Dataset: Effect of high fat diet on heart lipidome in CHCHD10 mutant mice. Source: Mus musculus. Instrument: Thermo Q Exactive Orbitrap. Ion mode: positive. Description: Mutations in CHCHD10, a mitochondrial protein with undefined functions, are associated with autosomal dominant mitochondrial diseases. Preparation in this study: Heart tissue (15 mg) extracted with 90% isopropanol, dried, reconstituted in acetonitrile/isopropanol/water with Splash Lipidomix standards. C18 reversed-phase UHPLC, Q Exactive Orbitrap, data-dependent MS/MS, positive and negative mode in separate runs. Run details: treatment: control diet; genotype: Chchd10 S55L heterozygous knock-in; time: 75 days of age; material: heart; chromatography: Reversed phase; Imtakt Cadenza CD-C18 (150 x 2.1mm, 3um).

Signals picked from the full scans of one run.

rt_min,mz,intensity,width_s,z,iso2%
5.01,363.288,4.5e5,8,1,-
5.01,623.317,3.2e5,8,1,-
5.05,422.325,2.8e5,10,1,-
5.07,800.571,3.4e5,11,1,10
5.13,756.545,5.4e5,11,1,-
5.13,424.362,2.6e5,11,1,-
5.13,572.297,2.2e5,10,1,-
5.15,468.389,5.4e5,10,1,-
5.15,512.415,4.7e5,10,1,-
5.15,556.440,3.2e5,12,1,-
5.15,655.314,3.0e5,8,1,-
5.15,548.346,2.2e5,10,1,-
5.19,332.330,5.6e5,8,1,-
5.21,712.519,1.0e6,8,1,9
5.21,340.320,4.3e5,7,1,-
5.23,566.320,4.8e6,8,1,-
5.23,582.294,2.0e6,6,1,9
5.23,548.273,1.9e6,9,1,5
5.23,590.320,1.3e6,7,1,9
5.23,385.273,7.8e5,8,1,-
5.23,606.294,6.0e5,7,1,-
5.25,596.333,1.4e6,8,1,9
5.25,570.255,4.8e5,8,1,-
5.25,564.248,3.1e5,8,-,-
5.27,668.493,1.1e6,9,1,10
5.27,444.357,6.5e5,13,-,-
5.29,284.294,2.2e5,7,-,-
5.32,624.466,1.1e6,8,1,-
5.32,516.305,4.3e5,13,1,-
5.32,623.318,3.9e5,8,1,-
5.32,710.503,3.1e5,8,-,-
5.32,620.263,2.3e5,9,-,-
5.34,1061.651,8.0e5,6,1,-
5.34,502.326,7.5e5,6,-,-
5.34,363.288,6.9e5,7,1,-
5.34,627.298,6.2e5,9,1,-
5.34,408.248,3.2e5,7,-,-
5.34,486.378,3.2e5,8,-,-
5.34,318.299,3.0e5,11,-,-
5.36,1039.668,1.6e6,6,1,23
5.36,604.290,4.7e5,8,-,-
5.36,610.308,4.4e5,8,1,-
5.36,1063.665,3.9e5,6,1,-
5.36,666.476,3.8e5,11,1,-
5.36,492.367,3.2e5,9,-,-
5.36,645.300,2.8e5,7,-,-
5.36,662.278,2.4e5,5,-,-
5.38,512.334,9.9e5,7,1,-
5.38,580.440,8.2e5,8,1,-
5.38,622.451,3.1e5,16,1,-
5.40,570.354,3.8e6,7,1,7
5.40,399.249,1.4e6,7,1,-
5.40,592.337,2.7e5,6,-,-
5.42,524.273,1.4e6,7,1,-
5.42,572.333,1.2e6,7,1,-
5.42,610.349,1.0e6,7,1,-
5.42,361.273,7.9e5,7,1,-
5.42,366.336,3.9e5,7,-,-
5.44,554.286,2.6e6,8,-,-
5.44,452.276,6.3e5,8,-,-
5.44,536.415,4.2e5,8,1,-
5.44,576.268,3.7e5,7,1,-
5.44,546.256,3.4e5,7,1,-
5.44,564.393,2.5e5,13,1,-
5.46,465.404,2.3e5,12,1,-
5.48,326.377,3.6e5,8,1,-
5.48,338.229,3.1e5,6,-,-
5.48,578.425,2.6e5,18,1,-
5.48,316.247,2.6e5,7,-,-
5.50,655.315,3.3e5,7,-,-
5.50,370.331,2.9e5,27,-,-
5.52,300.289,5.2e6,8,1,2
5.52,555.291,1.1e6,12,1,-
5.52,573.302,5.9e5,7,1,-
5.52,595.285,3.5e5,7,1,-
5.52,492.388,2.2e5,7,-,-
5.54,500.273,1.2e6,7,1,-
5.54,337.273,9.9e5,6,1,-
5.54,604.290,4.0e5,7,-,-
5.54,610.308,3.6e5,7,-,-
5.54,313.273,3.0e5,11,-,-
5.54,522.256,2.7e5,8,-,-
5.54,502.328,2.7e5,7,-,-
5.54,412.341,2.6e5,8,-,-
5.56,558.294,4.0e6,7,1,8
5.56,468.367,2.5e6,12,1,-
5.56,1039.669,4.3e5,5,1,-
5.56,627.298,3.8e5,9,1,-
5.56,290.268,2.7e5,39,-,-
5.58,586.349,1.2e6,9,1,-
5.58,470.384,6.6e5,7,1,-
5.58,528.308,5.7e5,7,1,-
5.58,508.338,5.3e5,7,1,-
5.58,548.333,4.1e5,6,1,-
5.58,352.320,2.7e5,26,-,-
5.58,498.282,2.5e5,9,-,-
5.60,392.312,3.3e5,26,-,-
5.62,398.326,2.1e6,9,1,-
5.62,482.323,1.4e6,8,1,6
5.62,450.357,1.1e6,8,1,-
